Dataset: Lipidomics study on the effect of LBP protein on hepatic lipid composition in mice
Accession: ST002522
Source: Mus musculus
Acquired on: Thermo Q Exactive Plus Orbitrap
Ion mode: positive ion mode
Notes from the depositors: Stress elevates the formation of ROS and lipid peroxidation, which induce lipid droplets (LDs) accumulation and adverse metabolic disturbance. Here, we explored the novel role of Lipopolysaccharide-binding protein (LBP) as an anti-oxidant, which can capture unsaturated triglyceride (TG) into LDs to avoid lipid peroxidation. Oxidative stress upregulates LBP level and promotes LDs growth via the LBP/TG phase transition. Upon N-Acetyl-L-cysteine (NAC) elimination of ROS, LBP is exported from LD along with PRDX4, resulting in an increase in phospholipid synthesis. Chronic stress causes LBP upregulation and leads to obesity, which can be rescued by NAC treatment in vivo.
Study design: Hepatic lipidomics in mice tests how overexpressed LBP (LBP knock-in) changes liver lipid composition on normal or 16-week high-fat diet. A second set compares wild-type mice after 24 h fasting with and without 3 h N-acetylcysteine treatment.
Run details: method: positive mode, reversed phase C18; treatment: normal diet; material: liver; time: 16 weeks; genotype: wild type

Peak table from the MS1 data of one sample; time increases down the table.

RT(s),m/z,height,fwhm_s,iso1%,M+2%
506,888.517,6.6e4,7,-,-
506,1054.303,6.6e4,18,-,-
506,885.791,6.1e4,12,-,-
506,313.202,5.9e4,17,-,-
506,314.242,5.9e4,13,-,-
508,810.532,3.9e5,11,51,-
508,790.535,3.8e5,6,51,-
508,217.108,2.3e5,219,-,-
508,719.574,1.9e5,7,-,-
508,283.228,1.3e5,170,-,-
508,858.529,8.4e4,6,-,-
508,342.301,8.0e4,47,-,-
508,986.518,8.0e4,7,-,-
508,263.165,7.2e4,115,-,-
508,263.202,7.1e4,188,-,-
508,283.176,6.1e4,11,-,-
508,638.575,5.9e4,22,-,-
509,890.579,7.7e5,7,59,-
509,895.535,5.4e5,7,59,-
509,613.522,5.1e5,6,38,-
509,904.594,4.5e5,7,55,-
509,909.551,2.9e5,7,54,-
509,627.539,2.6e5,7,-,-
509,917.516,2.4e5,7,-,-
509,887.568,1.5e5,6,-,-
509,814.542,1.2e5,7,-,-
509,911.501,1.1e5,6,-,-
509,918.609,8.4e4,6,-,-
509,230.176,7.7e4,25,-,-
510,736.493,3.8e5,6,50,-
510,854.571,2.1e5,8,59,-
510,758.475,1.8e5,6,-,-
510,372.883,8.0e4,40,-,-
510,434.854,7.0e4,21,-,-
512,786.506,6.1e5,7,50,-
512,808.486,3.1e5,7,39,-
512,452.521,2.3e5,7,-,-
513,776.526,2.5e5,8,64,-
513,858.591,1.0e5,6,-,-
513,344.229,6.5e4,10,-,-
514,760.492,4.3e5,6,43,-
514,816.554,2.0e5,11,-,-
514,782.476,1.7e5,4,-,-
514,614.412,6.9e4,88,-,-
514,916.595,6.9e4,6,-,-
514,880.835,6.1e4,7,-,-
516,362.928,8.3e4,40,-,-
516,401.343,6.4e4,21,-,-
516,225.186,6.0e4,12,-,-
517,794.513,2.0e5,7,-,-
517,915.523,8.4e4,6,-,-
517,863.516,7.3e4,6,-,-
519,907.775,7.3e4,19,-,-
520,299.223,1.9e5,8,-,-
520,217.196,1.1e5,68,-,-
521,964.529,7.8e5,10,85,-
523,422.763,1.0e6,7,54,-
523,850.611,8.3e5,7,47,-
523,207.135,7.7e5,7,-,-
523,859.540,6.6e5,7,151,-
523,958.513,6.6e5,8,55,-
523,865.621,6.0e5,8,63,-
523,927.526,5.8e5,7,-,-
523,893.532,5.6e5,7,-,-
523,926.523,5.4e5,8,-,-
523,906.499,4.7e5,8,-,-
523,868.028,4.6e5,6,-,-
523,207.141,4.3e5,8,-,-
523,974.484,3.8e5,7,-,-
523,299.259,3.7e5,70,-,-
523,207.386,3.7e5,10,-,-
523,864.627,3.3e5,8,-,-
523,488.397,3.0e5,14,-,-
523,1033.530,2.9e5,7,-,-
523,227.129,2.5e5,133,-,-
523,265.217,1.8e5,39,-,-
524,762.508,6.4e5,7,-,-
524,948.503,5.6e5,8,43,-
524,314.270,5.3e5,22,-,-
524,912.519,5.3e5,10,-,-
524,341.234,3.4e5,10,-,-
524,629.556,3.1e5,12,-,-
524,291.196,2.6e5,12,-,-
524,267.160,2.5e5,10,-,-
524,878.816,2.5e5,20,-,-
526,913.530,5.8e5,11,59,-
526,933.551,5.6e5,7,-,-
526,300.146,2.9e5,201,-,-
526,249.186,2.3e5,30,-,-
526,283.192,2.2e5,416,-,-
526,270.215,2.1e5,32,-,-
527,841.562,5.7e5,5,-,-
530,208.144,7.1e5,7,-,-
530,208.150,4.0e5,7,-,-
530,208.395,4.0e5,5,-,-
530,891.639,3.8e5,8,-,-
530,916.540,2.5e5,5,-,-
530,208.401,2.2e5,5,-,-
530,816.549,1.6e5,8,-,-
530,482.407,1.3e5,12,-,-
530,502.376,1.2e5,11,-,-
530,356.910,1.1e5,10,-,-
530,263.201,1.1e5,11,-,-
530,468.391,1.0e5,11,-,-
530,283.155,9.1e4,11,-,-
530,297.207,8.2e4,10,-,-
531,793.553,1.0e6,11,-,-
531,742.537,4.4e5,7,-,-
531,790.538,2.7e5,6,-,-
531,220.935,2.6e5,12,-,-
531,435.771,2.2e5,5,-,-
531,795.575,1.9e5,8,-,-
531,810.531,1.7e5,8,-,-
531,371.360,1.3e5,7,-,-
531,259.155,1.2e5,11,-,-
531,512.418,1.1e5,10,-,-
531,288.254,1.1e5,11,-,-
531,397.311,1.1e5,11,-,-
531,328.249,8.8e4,10,-,-
531,295.192,7.6e4,8,-,-
531,294.216,7.5e4,11,-,-
532,728.523,6.0e5,7,39,-
532,792.594,3.5e5,5,-,-
532,309.207,2.6e5,14,-,-
532,812.545,1.7e5,10,-,-
532,223.170,1.5e5,11,-,-
532,338.343,1.5e5,11,-,-
532,784.518,1.4e5,8,-,-
532,285.243,1.4e5,10,-,-
532,275.202,1.2e5,12,-,-
532,881.839,1.2e5,10,-,-
532,295.958,1.0e5,10,-,-
532,283.264,9.3e4,11,-,-
532,315.254,7.8e4,10,-,-
532,447.349,7.2e4,8,-,-
534,752.526,6.8e5,5,54,-
534,209.133,2.8e5,5,-,-
534,365.107,2.7e5,14,-,-
534,884.611,2.6e5,5,-,-
534,824.774,1.9e5,8,-,-
534,328.258,1.6e5,12,-,-
534,280.264,1.4e5,12,-,-
534,209.384,1.3e5,5,-,-
534,850.787,1.2e5,7,-,-
534,516.392,1.2e5,11,-,-
534,546.402,1.2e5,11,-,-
534,257.139,1.2e5,12,-,-
534,237.222,1.2e5,11,-,-
534,316.286,9.9e4,10,-,-
534,225.149,9.5e4,11,-,-
534,241.181,9.4e4,11,-,-
534,280.098,8.2e4,8,-,-
534,244.192,8.1e4,8,-,-
534,268.200,8.1e4,10,-,-
534,253.181,7.1e4,7,-,-
534,297.171,5.9e4,8,-,-
535,876.804,6.5e5,14,60,-
535,714.510,4.7e5,7,45,-
535,902.492,4.3e5,8,72,-
535,874.495,4.0e5,7,48,-
535,874.788,3.8e5,12,63,-
535,862.627,3.7e5,5,-,-
535,904.835,3.3e5,14,61,-
535,902.819,3.0e5,11,-,-
535,852.804,3.0e5,14,-,-
535,274.275,2.8e5,14,-,-
535,814.537,2.4e5,5,-,-
535,628.555,2.4e5,11,-,-
535,900.804,1.6e5,7,-,-
535,970.480,1.6e5,5,-,-
535,964.464,1.4e5,5,-,-
535,890.467,1.3e5,5,-,-
535,255.160,1.2e5,11,-,-
535,879.821,1.2e5,7,-,-
535,344.281,1.1e5,11,-,-
535,236.168,1.1e5,10,-,-
535,937.669,9.3e4,5,-,-
535,290.270,8.3e4,10,-,-
535,239.165,8.0e4,11,-,-
536,577.521,6.3e5,8,42,-
536,304.896,1.9e5,11,-,-
536,880.835,1.4e5,10,-,-
536,892.593,1.4e5,5,-,-
536,209.154,9.3e4,10,-,-
536,211.134,9.1e4,11,-,-
538,881.760,3.5e5,5,-,-
538,879.744,3.2e5,12,57,-
538,298.247,1.4e5,12,-,-
539,823.531,4.9e5,4,-,-
539,274.166,1.5e5,11,-,-
540,931.531,8.9e5,12,-,-
540,1674.070,6.7e5,9,-,-
540,802.477,6.5e5,8,-,-
542,925.516,8.6e5,9,-,-
542,841.622,7.9e5,9,61,-
542,353.270,4.4e5,12,-,-
542,279.094,4.3e5,137,-,-
543,988.688,6.8e5,7,-,-
543,226.145,6.7e5,8,-,-
543,796.589,5.5e5,9,-,-
543,226.151,5.2e5,5,-,-
543,410.763,3.8e5,9,-,-
543,245.139,3.1e5,25,-,-
544,930.609,7.6e5,6,-,-
544,283.228,4.3e5,10,-,-
546,805.057,7.9e5,9,-,-
546,1587.119,5.8e5,6,-,-
546,1572.106,5.7e5,4,-,-
546,253.217,3.0e5,14,-,-
546,213.113,2.3e5,13,-,-
547,925.273,1.0e6,4,-,-
548,817.562,9.0e5,5,54,-
548,202.150,6.5e5,7,-,-
548,202.395,5.3e5,8,-,-
548,202.400,3.2e5,7,-,-
551,828.554,3.5e5,5,-,-
552,817.624,7.5e5,11,-,-
554,858.497,6.2e5,11,-,-
554,282.280,5.2e5,8,-,-
555,785.531,7.7e5,5,-,-
555,838.556,6.8e5,11,80,-
555,1555.099,6.5e5,8,-,-
555,339.291,4.0e5,12,-,-
556,811.540,1.0e6,6,74,-
556,802.609,8.1e5,9,-,-
556,1182.832,6.6e5,6,-,-
556,217.108,4.7e5,16,-,-
556,311.259,4.7e5,11,-,-
556,314.270,4.2e5,47,-,-
560,807.071,9.2e5,5,-,-
560,690.510,8.3e5,5,-,-
560,804.555,7.3e5,13,-,-
560,722.558,6.9e5,5,36,-
560,891.549,5.0e5,5,-,-
560,1185.351,4.7e5,4,-,-
560,866.531,4.4e5,4,-,-
560,1498.086,4.0e5,5,-,-
561,1546.087,8.3e5,4,74,-
561,727.576,6.3e5,5,61,-
561,1524.105,6.0e5,4,127,-
561,843.638,4.8e5,5,-,-
561,256.265,3.2e5,51,-,-
561,1543.055,2.8e5,5,-,-
563,778.479,6.5e5,7,44,-
563,1569.071,5.9e5,5,59,-
563,599.506,5.4e5,5,-,-
563,841.645,4.1e5,5,59,-
563,1194.824,3.6e5,5,97,-
563,824.477,3.3e5,4,-,-
563,296.231,2.3e5,48,-,-
563,362.291,1.5e5,47,-,-
563,604.541,1.4e5,11,-,-
563,483.370,1.3e5,23,-,-
564,852.477,5.0e5,5,64,-
564,846.459,3.4e5,7,-,-
564,921.472,1.7e5,5,-,-
564,257.139,1.5e5,44,-,-
564,502.376,1.2e5,36,-,-
565,1506.052,1.9e5,5,117,-
565,1528.036,1.9e5,5,95,-
565,330.265,1.8e5,47,-,-
565,265.217,1.6e5,47,-,-
565,546.438,1.1e5,8,-,-
565,532.386,9.1e4,5,-,-
565,371.317,7.4e4,12,-,-
567,872.477,4.2e5,8,-,-
567,365.107,3.7e5,46,-,-
567,430.382,3.3e5,4,-,-
567,779.544,1.2e5,5,-,-
567,572.491,9.2e4,43,-,-
567,299.187,8.1e4,39,-,-
568,818.570,7.9e5,8,-,-
568,818.610,6.9e5,7,58,-
568,878.492,6.4e5,8,42,18
568,804.494,5.3e5,7,40,-
568,1532.073,3.8e5,5,111,-
568,1555.061,3.3e5,5,-,-
568,850.496,2.6e5,11,55,-
568,840.592,2.1e5,8,-,-
568,946.481,2.0e5,7,78,-
568,888.449,2.0e5,5,59,-
568,940.463,1.9e5,5,-,-
568,826.477,1.5e5,5,-,-
568,237.186,1.5e5,46,-,-
568,908.472,1.4e5,5,-,-
568,341.234,1.4e5,47,-,-
568,866.465,1.4e5,5,-,-
568,857.509,1.2e5,7,-,-
569,846.544,7.0e5,9,53,-
569,717.594,5.3e5,6,-,-
569,876.804,3.7e5,16,59,-
569,625.523,2.8e5,7,-,-
569,930.611,2.6e5,7,-,-
569,874.788,2.5e5,12,54,-
569,739.575,2.4e5,6,-,-
569,904.835,2.2e5,12,-,-
569,902.821,1.8e5,19,74,-
569,255.233,1.8e5,47,-,-
569,1594.085,1.7e5,7,-,-
569,653.553,1.6e5,6,-,-
569,285.244,1.1e5,43,-,-
569,851.565,1.1e5,14,-,-
569,758.226,1.0e5,42,-,-
569,343.249,1.0e5,43,-,-
569,331.286,9.3e4,39,-,-
569,329.326,9.3e4,43,-,-
569,356.290,9.2e4,43,-,-
569,850.788,9.2e4,10,-,-
569,216.124,7.9e4,12,-,-
569,388.256,7.4e4,39,-,-
571,933.548,8.8e5,7,50,26
571,934.642,5.0e5,6,54,-
571,898.558,4.4e5,7,46,-
571,927.532,3.1e5,7,74,-
571,852.615,2.0e5,7,-,-
571,1001.536,1.9e5,6,-,-
571,202.144,1.8e5,8,-,-
571,401.343,1.1e5,19,-,-
571,281.176,1.1e5,43,-,-
571,202.149,1.1e5,6,-,-
571,222.150,1.0e5,35,-,-
571,302.234,8.4e4,42,-,-
571,385.338,8.3e4,8,-,-
571,232.155,7.3e4,16,-,-
572,836.606,5.8e5,10,44,-
572,926.522,2.1e5,7,-,-
572,890.537,1.9e5,8,-,-
572,858.590,1.5e5,11,-,-
572,860.620,1.3e5,5,-,-
572,373.296,1.0e5,44,-,-
573,864.529,5.7e5,7,-,-
573,843.638,5.7e5,7,55,-
573,891.547,4.5e5,7,53,-
573,868.541,3.9e5,8,51,-
573,942.547,3.7e5,7,60,-
573,201.639,2.6e5,7,-,-
573,411.771,2.5e5,11,-,-
573,904.539,2.5e5,7,-,-
573,480.553,2.2e5,7,-,-
573,936.528,1.8e5,6,-,-
573,829.629,1.6e5,6,-,-
573,399.328,1.2e5,43,-,-
573,270.244,1.2e5,37,-,-
573,327.218,1.1e5,43,-,-
573,253.181,1.1e5,43,-,-
573,274.166,1.1e5,46,-,-
573,500.397,1.1e5,25,-,-
573,233.191,1.1e5,43,-,-
573,573.903,1.0e5,40,-,-
573,512.418,9.2e4,40,-,-
573,357.301,8.9e4,37,-,-
573,355.249,8.8e4,39,-,-
573,513.845,8.4e4,24,-,-
573,370.333,7.5e4,19,-,-
573,221.118,6.9e4,24,-,-
573,505.395,6.5e4,19,-,-
573,295.264,6.4e4,24,-,-
575,769.559,1.0e6,7,25,-
575,770.513,6.3e5,6,51,-
575,828.478,4.9e5,7,49,-
575,1545.072,4.7e5,6,-,-
575,575.506,4.3e5,6,-,-
575,754.479,3.1e5,7,-,-
575,800.479,2.2e5,7,-,-
575,838.434,1.9e5,7,-,-
575,896.466,1.9e5,6,-,-
575,828.626,1.8e5,7,-,-
575,789.560,1.8e5,7,-,-
575,392.289,1.5e5,47,-,-
575,820.079,1.3e5,6,-,-
575,257.176,1.3e5,47,-,-
575,341.270,1.1e5,40,-,-
575,468.392,9.7e4,40,-,-
575,213.149,8.9e4,19,-,-
575,205.123,8.4e4,40,-,-
576,918.611,5.9e5,6,43,-
576,792.555,5.4e5,13,72,-
576,856.586,4.0e5,11,45,-
576,641.554,2.9e5,7,-,-
576,358.369,1.8e5,47,-,-
576,858.457,1.1e5,6,-,-
576,280.098,1.1e5,42,-,-
576,613.563,9.4e4,18,-,-
576,316.249,8.7e4,35,-,-
576,452.397,7.0e4,28,-,-
576,247.170,6.9e4,18,-,-
578,778.542,1.0e6,7,49,-
578,923.567,2.6e5,6,71,-
578,1476.862,2.4e5,7,74,-
578,793.598,9.9e4,6,-,-
579,848.561,4.4e5,6,-,-
579,900.574,3.5e5,7,88,-
579,886.559,2.7e5,6,59,-
579,1454.879,2.3e5,6,96,-
579,202.648,1.1e5,6,-,-
579,556.445,7.6e4,19,-,-
579,863.562,6.9e4,6,-,-
579,254.249,6.6e4,12,-,-
580,774.547,6.0e5,7,46,15
580,822.604,5.7e5,7,47,-
